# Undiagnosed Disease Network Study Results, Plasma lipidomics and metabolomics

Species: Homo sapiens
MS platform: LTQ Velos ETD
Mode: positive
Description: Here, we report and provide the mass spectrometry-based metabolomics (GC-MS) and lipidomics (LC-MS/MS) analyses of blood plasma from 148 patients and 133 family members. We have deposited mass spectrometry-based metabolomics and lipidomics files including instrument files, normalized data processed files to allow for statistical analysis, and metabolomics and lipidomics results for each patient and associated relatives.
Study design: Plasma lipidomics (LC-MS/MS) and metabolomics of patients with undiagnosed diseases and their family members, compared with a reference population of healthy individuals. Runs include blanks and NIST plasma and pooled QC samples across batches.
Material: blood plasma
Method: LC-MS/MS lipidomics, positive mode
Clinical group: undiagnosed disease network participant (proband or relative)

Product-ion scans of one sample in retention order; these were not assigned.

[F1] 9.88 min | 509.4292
123.079 [366], 154.110 [3551], 356.240 [9999], 357.426 [307], 449.146 [420], 451.045 [234], 478.297 [2888], 491.435 [597]

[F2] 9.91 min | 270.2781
108.038 [4732], 114.089 [1707], 128.905 [5166], 178.067 [2457], 179.138 [2115], 184.185 [2403], 210.108 [2185], 228.145 [6362], 252.298 [9999], 253.068 [5993]

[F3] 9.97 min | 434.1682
237.011 [3835], 385.024 [9999], 415.255 [490], 416.439 [745], 417.043 [1871]

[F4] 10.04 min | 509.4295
123.064 [285], 154.033 [3144], 356.175 [9999], 356.925 [435], 449.164 [594], 478.294 [2912], 479.302 [235], 491.270 [832], 492.365 [202]

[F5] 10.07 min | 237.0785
104.082 [9999], 105.094 [2373], 109.113 [2002], 120.979 [1378], 149.112 [2109], 167.106 [1905], 180.180 [1242], 205.079 [1305], 209.117 [1182], 219.122 [9716]

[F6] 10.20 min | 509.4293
123.087 [303], 154.075 [2862], 356.310 [9999], 357.372 [385], 449.256 [359], 451.421 [206], 459.501 [280], 478.390 [3014], 491.426 [1093]

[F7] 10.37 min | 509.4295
123.023 [229], 154.047 [3012], 351.314 [256], 356.245 [9999], 357.378 [319], 449.351 [235], 459.359 [232], 478.422 [2176], 490.490 [203], 491.369 [1195]

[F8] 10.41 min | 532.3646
337.146 [1539], 378.149 [2287], 379.141 [3048], 447.398 [5209], 473.188 [2292], 474.319 [4563], 496.157 [4109], 513.383 [3541], 514.393 [9999], 515.325 [4499]

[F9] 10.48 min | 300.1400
97.090 [1450], 112.090 [1968], 172.134 [3621], 208.213 [2676], 230.260 [1744], 239.210 [3626], 240.054 [1642], 242.138 [1482], 282.136 [5545], 283.262 [9999]

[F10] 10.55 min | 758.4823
120.965 [2022], 164.920 [2004], 184.073 [9999], 374.203 [1653], 385.272 [1596], 407.257 [2179], 505.229 [1519], 575.427 [7233], 699.420 [2079], 699.913 [2391]

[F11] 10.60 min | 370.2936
81.053 [1072], 98.108 [1339], 122.992 [9999], 154.020 [3520], 198.991 [3022], 217.093 [940], 243.242 [689], 311.274 [384], 339.239 [704], 352.349 [420]

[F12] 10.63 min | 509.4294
123.033 [293], 154.080 [2640], 356.232 [9999], 357.235 [525], 449.400 [250], 477.342 [392], 478.445 [2465], 479.455 [287], 491.374 [1313], 492.430 [223]

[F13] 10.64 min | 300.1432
100.110 [1430], 135.040 [1035], 147.112 [1335], 160.141 [867], 212.171 [1194], 214.254 [1059], 237.082 [823], 282.186 [9999], 283.299 [8869], 283.989 [1194]

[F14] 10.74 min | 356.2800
123.017 [8482], 139.105 [634], 140.146 [9999], 154.194 [1188], 156.088 [960], 199.189 [1570], 298.261 [655], 324.173 [891], 338.269 [1551], 339.243 [2562]

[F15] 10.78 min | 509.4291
122.986 [247], 154.010 [3176], 356.176 [9999], 357.142 [326], 427.148 [224], 449.188 [272], 477.273 [459], 478.300 [2836], 491.404 [1188]

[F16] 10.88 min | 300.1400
168.090 [2117], 198.227 [7056], 223.262 [2522], 231.193 [4547], 240.259 [5716], 242.138 [6528], 258.303 [2886], 282.315 [7304], 283.253 [9999], 283.928 [2641]

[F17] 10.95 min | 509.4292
123.071 [236], 154.049 [2681], 356.227 [9999], 449.222 [205], 478.344 [2221], 491.431 [340]

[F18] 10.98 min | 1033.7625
915.313 [1075], 948.401 [1290], 949.242 [1351], 951.622 [2903], 973.977 [763], 975.398 [2450], 976.265 [1323], 997.672 [9999], 998.750 [936], 1015.513 [1820]

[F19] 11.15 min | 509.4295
123.094 [242], 154.077 [3261], 356.285 [9999], 357.197 [501], 449.279 [299], 478.367 [2811], 491.347 [534], 492.392 [328]

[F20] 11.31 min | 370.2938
98.117 [1420], 123.043 [8827], 154.090 [3982], 199.061 [2571], 217.113 [565], 243.120 [657], 273.267 [334], 311.355 [366], 339.323 [698], 370.292 [9999]

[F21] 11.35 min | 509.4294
122.995 [556], 154.035 [2715], 356.199 [9999], 357.218 [421], 449.240 [318], 478.317 [2365], 491.386 [387]

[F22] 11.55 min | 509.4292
154.068 [1393], 356.286 [5429], 357.357 [155], 478.363 [1498], 491.519 [195], 509.423 [9999]

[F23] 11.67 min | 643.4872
215.043 [3811], 341.182 [3065], 558.892 [2397], 561.103 [4671], 583.247 [6572], 585.215 [4210], 599.182 [2351], 607.501 [2704], 625.336 [5446], 626.461 [9999]

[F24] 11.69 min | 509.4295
154.070 [2821], 356.198 [9999], 357.214 [474], 448.831 [225], 478.320 [2931], 491.276 [598]

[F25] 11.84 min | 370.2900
81.050 [929], 98.016 [1265], 123.023 [9999], 149.147 [582], 154.011 [3191], 199.084 [2771], 217.240 [606], 243.255 [496], 311.245 [639], 339.298 [1100]

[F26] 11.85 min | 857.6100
597.518 [3946], 741.459 [9999], 770.543 [4077], 772.487 [5163], 775.603 [5196], 797.042 [2547], 799.021 [3940], 799.670 [6073], 801.567 [2592], 840.514 [4913]

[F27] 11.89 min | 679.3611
561.107 [1617], 618.640 [2281], 619.365 [7290], 620.332 [1991], 621.286 [8635], 623.595 [2502], 647.522 [1588], 661.483 [4288], 662.418 [4618], 679.365 [9999]

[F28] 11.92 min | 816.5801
327.196 [3154], 429.138 [680], 541.289 [5444], 557.213 [3088], 559.260 [535], 651.313 [566], 669.322 [2490], 687.346 [1180], 798.062 [397], 799.372 [9999]

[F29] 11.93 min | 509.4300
154.098 [1050], 223.031 [886], 237.111 [1792], 238.091 [1842], 279.088 [476], 356.279 [3476], 453.110 [5209], 454.102 [459], 460.044 [9999], 478.427 [957]

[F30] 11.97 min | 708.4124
184.073 [1411], 195.248 [697], 271.206 [718], 281.113 [649], 335.182 [877], 344.994 [668], 433.152 [716], 509.184 [2883], 621.309 [9999], 623.402 [2475]

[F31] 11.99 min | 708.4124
621.234 [9999], 622.215 [570], 623.468 [973], 625.996 [277], 626.604 [515], 650.052 [462], 651.112 [361], 663.580 [427], 690.606 [525], 691.568 [470]

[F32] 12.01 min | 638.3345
200.104 [2230], 201.221 [1678], 478.325 [1402], 502.799 [2064], 553.338 [2017], 581.087 [4213], 582.144 [9999], 620.639 [3281], 621.447 [8030], 629.541 [2253]

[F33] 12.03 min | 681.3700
262.308 [4150], 500.608 [3503], 501.466 [2286], 561.578 [1360], 596.224 [1454], 597.258 [1224], 599.358 [1485], 621.423 [5087], 623.188 [9999], 663.441 [1678]

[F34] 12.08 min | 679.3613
256.183 [1427], 462.104 [803], 593.930 [1240], 595.104 [1429], 619.350 [8031], 620.403 [2715], 621.306 [9999], 622.390 [752], 661.292 [5341], 662.295 [7162]

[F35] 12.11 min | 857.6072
739.370 [3317], 741.477 [3068], 742.254 [2742], 772.303 [9999], 773.160 [6307], 775.417 [6681], 797.434 [9609], 798.244 [5460], 799.398 [7343], 839.358 [5843]

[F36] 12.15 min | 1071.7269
340.928 [2440], 655.350 [3471], 755.636 [2293], 935.673 [2898], 986.325 [9999], 987.178 [3296], 989.206 [8402], 1013.476 [7997], 1028.782 [3767], 1035.060 [4306]

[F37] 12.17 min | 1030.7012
327.212 [3545], 429.188 [2087], 541.284 [7255], 557.207 [2768], 643.324 [1781], 755.406 [9999], 771.358 [5600], 865.389 [2099], 883.426 [4794], 1013.594 [4231]

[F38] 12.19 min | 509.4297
123.019 [379], 154.056 [3334], 356.212 [9999], 357.269 [325], 449.152 [216], 459.965 [382], 478.345 [2892], 491.341 [260]

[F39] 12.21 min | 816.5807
327.210 [3335], 429.214 [399], 541.306 [5414], 557.219 [3530], 559.402 [623], 651.331 [856], 669.273 [3286], 687.357 [1606], 798.211 [821], 799.428 [9999]

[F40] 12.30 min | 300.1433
83.102 [3643], 135.039 [1992], 141.012 [4368], 195.182 [5555], 199.989 [4862], 218.127 [3038], 240.188 [3400], 272.114 [1916], 281.759 [6947], 283.344 [9999]

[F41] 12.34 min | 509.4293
154.065 [3044], 356.249 [9999], 357.268 [496], 449.318 [259], 478.349 [3403], 479.323 [271], 491.431 [523]

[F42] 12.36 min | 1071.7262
986.368 [4046], 987.475 [4866], 989.254 [9999], 992.638 [4017], 1011.169 [4565], 1013.503 [8066], 1014.482 [3672], 1027.549 [4049], 1035.464 [4295], 1042.025 [4345]

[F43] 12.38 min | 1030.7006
327.130 [3044], 429.241 [2243], 541.267 [7187], 557.234 [2455], 643.376 [2337], 755.407 [9999], 771.348 [6591], 865.340 [2143], 883.381 [3886], 1013.479 [4733]

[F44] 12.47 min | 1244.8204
327.191 [2817], 541.302 [4880], 643.345 [2334], 755.428 [9672], 771.333 [4126], 883.414 [2944], 969.558 [9999], 985.422 [4697], 1079.562 [2425], 1097.591 [4238]

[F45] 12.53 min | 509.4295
123.060 [353], 154.064 [2837], 356.237 [9999], 357.302 [644], 449.170 [270], 478.315 [3072], 479.315 [305], 491.300 [323]

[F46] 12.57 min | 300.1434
108.095 [2251], 201.070 [1101], 242.084 [4067], 254.274 [1511], 259.048 [2744], 264.169 [5082], 268.323 [1761], 282.271 [6082], 283.215 [9999], 286.088 [1791]

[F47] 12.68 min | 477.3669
123.081 [446], 207.135 [430], 391.877 [699], 417.346 [527], 419.040 [1181], 441.207 [533], 443.116 [394], 445.333 [1020], 459.322 [4233], 460.208 [9999]

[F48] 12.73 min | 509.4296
123.074 [281], 154.074 [3039], 356.221 [9999], 357.315 [553], 449.184 [295], 453.107 [282], 478.310 [2631], 479.244 [344], 491.446 [250], 492.374 [380]

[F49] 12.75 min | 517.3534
331.111 [3645], 391.197 [1416], 419.379 [864], 458.442 [1073], 459.198 [992], 467.370 [1623], 471.302 [909], 481.480 [1645], 499.368 [9999], 500.380 [921]

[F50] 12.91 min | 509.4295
123.107 [317], 154.131 [2799], 356.256 [9999], 357.271 [415], 478.352 [2380], 479.343 [214], 491.512 [224], 492.415 [437]

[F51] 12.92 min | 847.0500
214.979 [1837], 327.121 [7602], 328.215 [3791], 541.321 [2634], 708.637 [9999], 709.324 [8573], 773.441 [1883], 781.660 [4794], 782.378 [1571], 788.648 [2007]

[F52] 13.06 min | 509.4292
123.109 [573], 154.078 [3141], 356.285 [9999], 357.284 [645], 478.401 [3380], 491.449 [439], 492.466 [1232]

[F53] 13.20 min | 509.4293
123.022 [405], 154.004 [3037], 356.184 [9999], 357.172 [203], 477.500 [218], 478.374 [2816], 491.318 [436], 492.291 [1506]

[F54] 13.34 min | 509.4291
123.115 [406], 154.153 [3346], 356.302 [9999], 357.392 [635], 449.352 [308], 451.387 [247], 478.418 [2540], 479.445 [286], 491.261 [543], 492.328 [482]

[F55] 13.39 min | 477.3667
196.926 [1806], 265.173 [1361], 389.247 [3462], 405.249 [1154], 419.104 [2071], 445.411 [7704], 459.146 [9999], 460.291 [6284], 468.175 [1722], 468.864 [1194]

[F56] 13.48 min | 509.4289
123.053 [303], 154.068 [2892], 356.244 [9999], 357.338 [646], 478.324 [2041], 479.359 [355], 491.413 [561], 492.458 [429]

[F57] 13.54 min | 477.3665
203.027 [4582], 337.100 [3603], 341.223 [3503], 387.356 [2057], 401.303 [3884], 417.413 [2605], 435.351 [2007], 445.378 [9999], 459.323 [4772], 460.201 [8852]

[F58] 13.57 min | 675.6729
109.101 [210], 125.000 [230], 135.116 [233], 184.073 [9999], 185.077 [3108], 186.077 [1144], 303.304 [582], 321.314 [668], 338.341 [2264]

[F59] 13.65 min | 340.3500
95.093 [212], 97.052 [246], 111.076 [302], 136.138 [238], 227.170 [215], 255.301 [248], 256.256 [305], 303.347 [272], 305.330 [4367], 323.354 [9999]

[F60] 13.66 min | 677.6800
91.019 [303], 184.073 [9999], 185.076 [1438], 186.077 [1388], 203.174 [307], 229.978 [290], 236.953 [296], 372.989 [328], 431.496 [348], 666.881 [312]

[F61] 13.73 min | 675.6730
125.000 [219], 184.073 [9999], 185.076 [3069], 186.077 [1405], 338.341 [452]

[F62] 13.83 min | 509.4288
123.135 [425], 154.073 [2901], 356.255 [9999], 357.279 [423], 478.437 [3172], 479.461 [283], 491.466 [218], 492.458 [273]

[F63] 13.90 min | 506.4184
417.932 [537], 419.217 [9999], 421.047 [425], 424.897 [243], 442.366 [237], 448.825 [425], 476.312 [253], 487.526 [265], 488.422 [1931], 489.269 [734]

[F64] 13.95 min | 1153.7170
967.719 [2824], 1022.033 [3125], 1033.627 [2746], 1035.589 [5673], 1069.005 [3949], 1072.262 [2792], 1073.837 [4204], 1094.532 [4644], 1135.852 [9999], 1136.898 [2837]

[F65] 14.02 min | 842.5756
183.986 [4321], 662.442 [4054], 702.519 [4373], 722.538 [7282], 726.174 [8124], 757.364 [8190], 782.364 [9258], 783.435 [9999], 785.466 [9228], 825.593 [4792]

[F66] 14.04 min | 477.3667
337.274 [6827], 338.231 [2472], 409.485 [5222], 417.296 [2786], 418.317 [1522], 419.142 [1602], 441.401 [6794], 445.347 [5657], 459.494 [9999], 460.397 [7666]

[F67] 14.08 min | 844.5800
253.104 [2690], 520.495 [4333], 625.280 [2406], 626.060 [6816], 726.230 [4006], 759.497 [9999], 784.335 [2463], 785.375 [8290], 826.689 [8891], 827.680 [3825]

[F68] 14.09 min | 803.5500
184.073 [870], 219.174 [9999], 220.177 [6708], 221.181 [1603]

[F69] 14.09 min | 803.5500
203.082 [755], 204.096 [539], 219.110 [9999], 220.103 [8407], 221.104 [1802], 729.418 [435], 730.366 [788], 784.308 [292], 785.649 [1158], 786.461 [2712]

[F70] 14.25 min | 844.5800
264.285 [3784], 502.490 [4321], 520.359 [4099], 724.377 [1280], 758.789 [1515], 759.588 [3169], 763.182 [1170], 785.862 [2091], 786.924 [1822], 844.571 [9999]

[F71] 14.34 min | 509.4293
123.137 [285], 154.079 [2021], 356.297 [6357], 357.262 [392], 423.906 [168], 451.134 [172], 478.401 [1952], 479.380 [210], 491.504 [303], 509.424 [9999]

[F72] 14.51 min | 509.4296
154.019 [2835], 356.175 [9999], 357.258 [329], 478.279 [2620], 491.367 [391]

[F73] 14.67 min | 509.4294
123.085 [361], 154.141 [3195], 356.247 [9999], 357.218 [575], 478.345 [2919], 479.332 [251], 491.294 [449]

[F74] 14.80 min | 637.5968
174.078 [204], 200.163 [329], 210.185 [9999], 227.211 [7079], 238.225 [204], 274.099 [202], 530.492 [1488], 547.519 [2209], 618.347 [214], 633.421 [201]

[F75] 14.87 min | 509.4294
123.024 [247], 154.005 [3152], 356.186 [9999], 357.291 [630], 478.318 [2597], 479.390 [248], 491.302 [426], 492.343 [281]

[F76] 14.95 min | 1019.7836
400.835 [1146], 426.932 [2258], 721.353 [834], 879.394 [2070], 903.467 [1964], 945.823 [1036], 959.318 [5058], 961.391 [1038], 981.554 [2798], 983.595 [9999]

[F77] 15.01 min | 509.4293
123.013 [203], 154.040 [3031], 356.195 [9999], 357.082 [380], 478.291 [2518], 479.425 [306], 490.830 [263], 491.514 [359]

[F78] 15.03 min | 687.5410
183.990 [9999], 669.493 [673]

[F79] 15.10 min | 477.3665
304.937 [2153], 310.352 [2418], 339.248 [1918], 409.445 [7323], 427.404 [2553], 441.390 [9999], 445.371 [8202], 459.365 [8944], 460.325 [8305], 477.372 [2347]

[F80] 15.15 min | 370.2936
81.063 [1379], 95.099 [564], 98.119 [1157], 123.036 [9999], 154.039 [4033], 199.083 [3015], 217.246 [1330], 244.184 [587], 285.077 [454], 339.227 [542]

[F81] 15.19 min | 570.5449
123.042 [587], 134.957 [1132], 148.953 [648], 225.082 [4355], 254.214 [1889], 271.207 [671], 272.184 [9999], 328.254 [1233], 496.434 [1052], 553.280 [583]

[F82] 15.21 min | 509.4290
154.035 [2755], 356.252 [9999], 357.308 [568], 478.315 [2334], 492.454 [213]

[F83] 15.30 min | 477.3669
140.907 [2093], 393.005 [1268], 409.413 [3269], 417.375 [2002], 418.762 [2771], 427.431 [1975], 441.333 [7094], 445.437 [7353], 459.386 [8622], 460.310 [9999]

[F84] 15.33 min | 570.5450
121.000 [552], 123.014 [654], 135.000 [1063], 148.995 [728], 225.146 [4336], 254.267 [1744], 271.318 [526], 272.269 [9999], 328.311 [1348], 496.462 [1037]

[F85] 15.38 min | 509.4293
154.060 [2735], 356.215 [9999], 357.231 [495], 478.370 [3020], 479.348 [221], 491.516 [366]

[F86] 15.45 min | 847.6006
427.301 [2858], 574.042 [2820], 610.474 [2793], 685.370 [5137], 709.678 [2753], 763.425 [3507], 787.529 [5996], 788.476 [5478], 789.553 [9999], 829.305 [5176]

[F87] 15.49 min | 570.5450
121.009 [573], 135.082 [809], 137.016 [559], 225.084 [4044], 254.212 [1727], 271.227 [973], 272.221 [9999], 328.341 [1395], 496.461 [1041], 514.180 [1440]

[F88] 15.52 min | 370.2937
81.040 [1218], 98.097 [627], 123.016 [9999], 154.080 [3976], 161.072 [506], 189.077 [442], 199.154 [2280], 244.290 [420], 311.333 [604], 339.272 [500]

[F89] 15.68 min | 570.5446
120.985 [501], 123.023 [611], 134.981 [1030], 148.977 [721], 225.084 [4860], 254.225 [1828], 271.334 [763], 272.211 [9999], 328.250 [1230], 496.515 [1369]

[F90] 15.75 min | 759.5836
442.122 [2194], 572.666 [1828], 574.493 [3535], 697.606 [4246], 699.497 [5727], 700.547 [9999], 701.472 [5331], 740.534 [2163], 741.670 [2702], 742.568 [4028]

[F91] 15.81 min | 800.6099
184.077 [537], 231.105 [1344], 511.166 [404], 521.395 [256], 570.675 [994], 617.502 [1053], 646.530 [298], 712.511 [1080], 713.534 [1008], 741.383 [9999]

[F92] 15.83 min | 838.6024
457.188 [221], 504.158 [317], 549.163 [249], 780.502 [1418], 789.152 [255], 802.397 [9999], 803.555 [340], 806.597 [370], 820.585 [407]

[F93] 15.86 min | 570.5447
121.021 [620], 123.059 [646], 135.050 [1163], 149.002 [844], 225.176 [5380], 254.279 [1887], 271.234 [891], 272.271 [9999], 328.323 [1735], 496.457 [987]

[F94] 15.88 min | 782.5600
183.963 [9999], 184.967 [2272], 185.973 [684], 464.217 [245], 465.234 [297], 697.415 [902], 724.608 [238], 725.465 [560], 726.481 [338]

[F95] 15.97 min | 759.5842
487.294 [9999], 500.438 [4477], 621.041 [6858], 700.384 [5696], 701.513 [5091], 715.586 [6142], 723.610 [7689], 730.496 [4352], 740.932 [4144], 741.642 [8636]

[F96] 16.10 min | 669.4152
313.325 [290], 483.440 [491], 544.545 [450], 545.492 [1371], 571.482 [267], 609.239 [236], 611.217 [9999], 612.202 [446], 651.449 [580], 652.730 [304]

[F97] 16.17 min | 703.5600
184.027 [9999], 185.030 [3086], 186.030 [1340], 685.550 [1023]

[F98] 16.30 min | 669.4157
235.746 [7901], 315.172 [8979], 394.368 [7985], 395.422 [9354], 413.741 [8214], 416.685 [8198], 450.683 [9541], 464.850 [9999], 498.865 [8958], 581.782 [8333]

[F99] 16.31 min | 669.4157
311.204 [2529], 376.226 [2167], 483.320 [3516], 545.555 [2654], 547.139 [2400], 611.527 [6433], 624.507 [3351], 625.948 [2908], 651.535 [9999], 652.474 [4490]

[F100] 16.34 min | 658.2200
163.060 [727], 237.079 [9999], 238.080 [2871], 239.076 [4231], 311.098 [493], 313.095 [494]

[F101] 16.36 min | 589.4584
262.052 [469], 270.195 [440], 309.331 [652], 337.357 [568], 433.407 [485], 529.195 [2135], 531.452 [9999], 538.352 [498], 571.368 [1604], 572.539 [1710]

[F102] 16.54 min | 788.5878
147.026 [216], 184.073 [9999], 262.254 [554], 296.364 [246], 387.268 [240], 450.299 [501], 502.329 [1200], 590.903 [252], 612.763 [229], 735.788 [266]

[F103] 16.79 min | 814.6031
146.981 [4834], 151.999 [779], 175.797 [663], 184.073 [9921], 299.812 [682], 338.266 [762], 543.960 [690], 609.493 [1687], 631.469 [9999], 755.443 [1261]

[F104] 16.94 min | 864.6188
502.454 [243], 604.543 [1770], 643.595 [718], 667.681 [602], 679.507 [1205], 681.403 [627], 779.632 [2619], 805.335 [692], 806.538 [9999], 846.670 [821]

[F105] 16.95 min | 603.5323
135.036 [923], 149.040 [1084], 175.116 [909], 245.220 [1368], 249.179 [956], 263.212 [5258], 267.227 [2428], 319.246 [5693], 529.440 [1221], 603.524 [9999]

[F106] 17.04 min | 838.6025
184.111 [240], 502.301 [276], 653.311 [3906], 778.436 [2505], 780.385 [9999], 791.337 [315], 813.717 [262]

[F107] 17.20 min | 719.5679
183.941 [9999], 595.371 [1111], 701.447 [1332]

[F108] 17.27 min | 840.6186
184.024 [343], 502.213 [1337], 654.648 [304], 655.434 [1556], 780.457 [696], 781.496 [787], 782.466 [9999], 797.276 [234], 804.520 [449], 805.467 [401]

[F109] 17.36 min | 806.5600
183.995 [1907], 621.482 [310], 622.436 [1852], 623.429 [725], 745.646 [1335], 746.454 [9999], 747.369 [3430]

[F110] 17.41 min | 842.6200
464.281 [1041], 502.409 [2079], 600.331 [3039], 782.728 [716], 783.612 [1335], 784.581 [1559], 804.580 [9999], 805.659 [2968], 806.589 [1125], 824.589 [628]

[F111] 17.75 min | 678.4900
95.085 [328], 97.101 [285], 109.101 [311], 184.073 [445], 209.190 [386], 210.193 [349], 253.251 [238], 535.471 [1188], 536.475 [1307], 537.478 [9999]

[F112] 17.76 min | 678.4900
535.435 [1164], 536.572 [1916], 537.393 [9999]

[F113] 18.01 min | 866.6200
347.149 [707], 521.430 [227], 524.667 [267], 807.530 [1337], 808.577 [9999], 809.497 [283], 848.661 [1859]

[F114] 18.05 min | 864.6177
520.555 [442], 521.790 [358], 522.563 [1082], 540.375 [270], 805.557 [202], 806.628 [9999], 846.545 [3747]

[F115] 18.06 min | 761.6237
184.087 [9999], 463.154 [1507], 478.437 [1571], 487.366 [1771], 523.296 [1510], 578.528 [1027], 701.870 [2165], 702.630 [2325], 703.623 [4641], 743.696 [5991]

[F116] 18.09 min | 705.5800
183.999 [9999], 184.972 [2986], 185.976 [1057], 686.465 [367], 687.537 [934]

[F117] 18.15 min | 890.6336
550.373 [570], 726.593 [416], 754.510 [1075], 796.562 [721], 805.620 [655], 830.449 [1041], 831.696 [596], 832.538 [9999], 854.499 [511], 872.833 [654]

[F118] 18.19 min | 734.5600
183.988 [9999], 184.989 [2907], 186.014 [1050]
